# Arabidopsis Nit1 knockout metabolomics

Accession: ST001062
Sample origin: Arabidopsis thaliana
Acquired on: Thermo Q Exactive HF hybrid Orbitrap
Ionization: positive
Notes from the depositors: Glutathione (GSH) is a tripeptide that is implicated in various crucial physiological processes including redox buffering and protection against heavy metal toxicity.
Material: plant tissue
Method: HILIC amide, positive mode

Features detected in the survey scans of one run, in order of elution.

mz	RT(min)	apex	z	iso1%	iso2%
204.1419	4.85	1.7e6	-	-	-
418.1349	4.85	9.2e5	-	-	-
409.1474	4.86	4.3e6	1	15	-
425.1212	4.86	3.9e6	1	22	-
225.1125	4.86	1.0e6	-	-	-
373.1285	4.87	4.7e6	1	20	-
104.1267	4.87	4.7e6	-	-	-
104.1142	4.87	3.8e6	-	-	-
570.2186	4.87	3.6e6	1	43	-
102.8222	4.87	2.0e6	-	-	-
354.1762	4.87	1.6e6	-	-	-
105.4165	4.87	2.5e6	-	-	-
124.0870	4.87	1.1e6	-	-	-
86.0965	4.87	1.0e6	-	-	-
158.0272	4.88	4.5e6	1	7	-
108.1321	4.88	2.8e6	-	-	-
102.8210	4.88	2.6e6	-	-	-
141.0005	4.88	1.9e6	-	-	-
103.8145	4.88	1.6e6	-	-	-
104.0900	4.90	2.2e6	-	-	-
114.0663	4.90	4.1e6	-	-	-
284.1707	4.90	4.0e6	1	13	-
267.1441	4.90	3.1e6	-	-	-
289.1261	4.90	3.0e6	-	-	-
720.5543	4.90	2.9e6	1	42	-
305.1001	4.90	1.2e6	-	-	-
148.0606	4.90	9.1e5	-	-	-
433.1132	4.91	5.0e6	1	24	-
326.1237	4.91	4.1e6	1	16	-
86.0965	4.91	2.3e6	-	-	-
376.1007	4.91	1.7e6	-	-	-
104.4003	4.91	1.6e6	-	-	-
343.2958	4.91	1.4e6	-	-	-
287.0553	4.91	1.2e6	-	-	-
146.0602	4.91	1.0e6	-	-	-
392.0745	4.91	9.4e5	-	-	-
371.1452	4.92	4.3e6	1	20	-
207.1053	4.92	2.2e6	-	-	-
207.0654	4.92	1.9e6	-	-	-
102.1279	4.93	7.4e6	-	-	-
